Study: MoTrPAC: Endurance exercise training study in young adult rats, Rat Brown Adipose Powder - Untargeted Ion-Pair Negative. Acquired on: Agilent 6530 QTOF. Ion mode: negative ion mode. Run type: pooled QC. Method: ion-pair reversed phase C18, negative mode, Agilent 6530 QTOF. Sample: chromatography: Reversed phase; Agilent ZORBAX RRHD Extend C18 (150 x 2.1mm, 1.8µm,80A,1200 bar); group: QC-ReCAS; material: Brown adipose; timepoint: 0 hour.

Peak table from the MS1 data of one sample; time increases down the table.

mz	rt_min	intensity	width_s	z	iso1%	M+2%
243.900	8.13	3.2e3	42	-	-	-
231.944	8.22	2.4e3	20	-	-	-
735.792	8.22	2.3e3	20	-	-	-
565.838	8.22	2.2e3	22	-	-	-
571.854	8.28	2.2e3	26	-	-	-
650.815	8.28	1.9e3	25	-	-	-
316.921	8.30	2.0e3	15	-	-	-
395.882	8.31	1.9e3	30	-	-	-
358.198	8.38	2.8e3	13	-	-	-
486.877	8.41	2.4e3	24	-	-	-
401.899	8.43	2.5e3	23	-	-	-
480.859	8.43	2.0e3	28	-	-	-
225.927	8.46	7.2e3	34	-	-	-
509.994	8.51	5.4e3	12	1	17	-
360.073	8.51	4.7e3	8	-	-	-
801.081	8.51	3.9e3	9	-	-	-
964.018	8.51	2.3e3	10	-	-	-
670.092	8.51	2.3e3	8	-	-	-
517.013	8.51	2.1e3	9	-	-	-
812.036	8.51	1.9e3	7	-	-	-
1055.201	8.53	6.9e3	5	1	42	-
444.027	8.53	6.5e3	7	-	-	-
504.045	8.53	6.1e3	8	1	17	-
513.036	8.53	5.3e3	9	1	22	-
510.062	8.53	5.2e3	9	1	24	-
368.038	8.53	5.2e3	6	1	16	-
707.136	8.53	4.7e3	6	-	-	-
793.046	8.53	4.4e3	6	-	-	-
1169.122	8.53	4.3e3	8	1	46	15
791.086	8.53	3.2e3	7	1	37	-
1077.183	8.53	3.2e3	6	-	-	-
813.070	8.53	3.0e3	8	1	35	-
529.002	8.53	2.4e3	8	1	25	-
453.016	8.53	2.2e3	9	-	-	-
1062.664	8.53	2.1e3	6	-	-	-
499.991	8.53	2.1e3	7	-	-	-
337.019	8.53	2.0e3	9	-	-	-
1185.085	8.53	2.0e3	8	1	49	-
1100.119	8.53	1.9e3	5	1	42	-
532.043	8.53	1.9e3	11	-	-	-
1078.131	8.55	7.8e3	6	1	48	16
437.215	8.55	6.7e3	5	-	-	-
300.107	8.55	5.8e3	6	1	20	-
587.149	8.55	5.6e3	5	1	17	-
450.041	8.55	4.7e3	8	-	-	-
815.028	8.55	4.5e3	6	1	75	-
879.039	8.55	4.1e3	8	1	35	-
461.996	8.55	3.8e3	8	-	-	-
737.084	8.55	3.6e3	6	-	-	-
730.119	8.55	3.3e3	6	-	-	-
526.028	8.55	3.2e3	8	-	-	-
274.023	8.55	3.1e3	6	-	-	-
78.960	8.55	2.7e3	7	-	-	-
1162.087	8.55	2.6e3	6	-	-	-
443.986	8.55	2.5e3	6	-	-	-
1096.101	8.55	2.3e3	6	1	58	55
1073.156	8.55	2.2e3	5	2	73	-
316.073	8.55	2.2e3	4	-	-	-
535.019	8.55	2.1e3	8	-	-	-
464.973	8.55	1.9e3	10	-	-	-
885.056	8.56	5.4e3	9	-	-	-
1163.104	8.56	4.3e3	7	1	50	-
507.020	8.56	2.9e3	9	1	38	-
385.084	8.56	1.8e3	6	-	-	-
325.108	8.58	4.3e3	6	-	-	-
116.929	8.58	3.9e3	33	-	-	-
132.923	8.58	3.0e3	15	-	-	-
530.960	8.58	2.9e3	8	-	-	-
1011.311	8.60	3.1e3	11	1	54	22
679.949	8.60	2.4e3	18	-	-	-
970.034	8.60	2.4e3	10	-	-	-
600.988	8.61	4.9e3	14	-	-	-
594.972	8.61	2.5e3	19	-	-	-
685.966	8.61	2.4e3	22	-	-	-
1096.287	8.61	1.9e3	14	-	-	-
115.921	8.63	3.2e3	19	-	-	-
770.943	8.63	1.8e3	18	-	-	-
130.944	8.65	5.8e3	24	-	-	-
309.112	8.65	3.6e3	5	-	-	-
161.914	8.66	5.8e3	29	-	-	-
143.991	8.68	3.6e3	28	-	-	-
236.971	8.71	1.8e3	9	-	-	-
219.978	8.73	5.7e3	27	-	-	-
243.900	8.78	2.5e3	26	-	-	-
231.943	8.81	2.7e3	22	-	-	-
141.017	8.83	4.3e3	27	-	-	-
480.860	8.90	2.3e3	21	-	-	-
401.899	8.91	2.9e3	21	-	-	-
565.837	8.91	2.4e3	21	-	-	-
225.927	8.93	6.3e3	26	-	-	-
486.877	8.93	2.5e3	24	-	-	-
735.792	8.95	1.9e3	22	-	-	-
656.832	8.95	1.8e3	19	-	-	-
248.009	8.96	1.9e3	12	-	-	-
328.045	8.98	4.3e3	7	1	17	-
571.854	8.98	2.3e3	24	-	-	-
650.814	8.98	2.1e3	21	-	-	-
245.035	9.01	2.9e3	25	-	-	-
958.207	9.05	8.1e3	8	1	45	22
740.085	9.05	5.1e3	10	-	-	-
734.069	9.05	3.7e3	11	-	-	-
677.089	9.05	3.0e3	8	-	-	-
671.075	9.05	2.3e3	8	1	67	-
841.029	9.05	1.9e3	10	1	42	-
711.070	9.06	7.6e3	7	1	53	22
305.069	9.06	2.1e3	8	-	-	-
844.358	9.06	2.0e3	9	1	52	37
939.200	9.06	1.9e3	5	2	87	-
667.064	9.08	4.7e3	8	1	43	48
756.052	9.08	3.1e3	10	1	37	-
762.068	9.08	3.0e3	9	1	52	-
733.052	9.08	2.1e3	8	-	-	-
57.977	9.08	2.0e3	4	-	-	-
980.188	9.10	4.0e3	10	1	45	-
773.197	9.10	3.9e3	7	1	35	19
735.066	9.10	2.0e3	11	-	-	-
661.126	9.11	2.4e3	5	1	36	-
847.046	9.11	2.3e3	9	-	-	-
395.088	9.13	1.9e3	6	-	-	-
576.105	9.15	2.9e3	7	1	33	-
214.987	9.16	3.1e3	4	-	-	-
201.997	9.16	2.5e3	6	-	-	-
221.004	9.16	2.4e3	6	-	-	-
87.046	9.16	2.2e3	4	-	-	-
117.019	9.18	3.4e3	6	-	-	-
223.979	9.18	3.4e3	5	-	-	-
257.028	9.18	2.1e3	4	-	-	-
217.962	9.18	1.9e3	5	-	-	-
735.792	9.18	1.9e3	6	-	-	-
712.161	9.21	5.0e3	6	1	30	-
714.113	9.23	3.2e3	7	-	-	-
163.937	9.23	2.6e3	3	-	-	-
844.163	9.23	1.8e3	7	1	47	-
536.068	9.25	5.6e3	6	1	23	-
78.960	9.25	4.6e3	6	-	-	-
210.029	9.25	3.6e3	5	-	-	-
421.064	9.25	2.8e3	4	-	-	-
822.180	9.25	2.3e3	5	1	40	-
557.091	9.25	2.0e3	7	-	-	-
1051.948	9.30	8.4e3	6	1	32	-
996.012	9.30	1.9e3	3	-	-	-
1062.020	9.30	1.8e3	4	-	-	-
161.914	9.31	3.7e3	17	-	-	-
698.117	9.33	4.4e3	5	1	35	-
783.091	9.33	1.9e3	5	-	-	-
756.985	9.36	4.1e3	7	1	23	-
841.963	9.36	2.3e3	6	1	27	-
669.033	9.36	2.3e3	7	-	-	-
926.938	9.36	2.2e3	5	-	-	-
883.238	9.36	2.1e3	6	1	43	-
1175.068	9.38	5.2e3	6	1	35	11
650.030	9.38	4.5e3	7	1	38	-
665.990	9.38	4.3e3	7	1	26	-
622.069	9.38	3.0e3	6	-	-	-
750.968	9.38	2.8e3	5	-	-	-
1197.051	9.38	2.2e3	5	1	58	-
706.000	9.40	3.3e3	6	-	-	-
704.042	9.40	3.0e3	6	1	26	-
922.077	9.40	2.2e3	4	-	-	-
707.016	9.41	6.6e3	7	1	31	11
882.990	9.41	3.8e3	8	1	26	21
791.995	9.41	3.2e3	8	1	26	-
710.060	9.41	2.6e3	7	1	33	-
133.014	9.41	2.0e3	5	-	-	-
726.030	9.41	1.9e3	8	-	-	-
798.011	9.43	8.6e3	7	1	24	13
876.974	9.43	2.1e3	7	1	27	-
924.266	9.45	2.9e3	8	1	37	11
967.967	9.45	2.8e3	7	-	-	-
535.037	9.46	4.4e3	6	1	17	-
259.019	9.48	4.5e3	6	-	-	-
386.034	9.48	4.4e3	5	-	-	-
174.041	9.48	3.7e3	6	-	-	-
565.837	9.53	2.1e3	18	-	-	-
588.076	9.55	8.6e3	6	1	23	11
514.325	9.55	2.0e3	6	-	-	-
225.927	9.56	5.2e3	19	-	-	-
650.816	9.56	1.9e3	15	-	-	-
486.876	9.58	3.8e3	11	-	-	-
571.854	9.58	2.9e3	19	-	-	-
741.810	9.58	2.4e3	8	-	-	-
820.770	9.60	1.8e3	11	-	-	-
401.899	9.61	2.7e3	17	-	-	-
656.832	9.61	1.9e3	18	-	-	-
395.882	9.61	1.8e3	11	-	-	-
876.255	9.65	1.8e3	7	1	54	-
919.958	9.65	1.8e3	7	-	-	-
1117.134	9.66	7.3e3	5	1	44	-
750.002	9.66	5.8e3	6	1	23	-
1161.099	9.66	4.3e3	5	1	48	-
834.979	9.66	3.0e3	6	-	-	-
659.007	9.66	2.8e3	6	1	33	-
1183.079	9.66	2.3e3	4	-	-	-
828.962	9.66	2.0e3	5	-	-	-
743.984	9.66	1.9e3	7	1	29	-
590.091	9.68	5.1e3	7	1	24	-
788.068	9.68	4.3e3	5	1	32	-
810.050	9.68	2.8e3	4	1	37	-
382.100	9.68	2.4e3	7	-	-	-
160.044	9.71	7.6e3	5	1	17	-
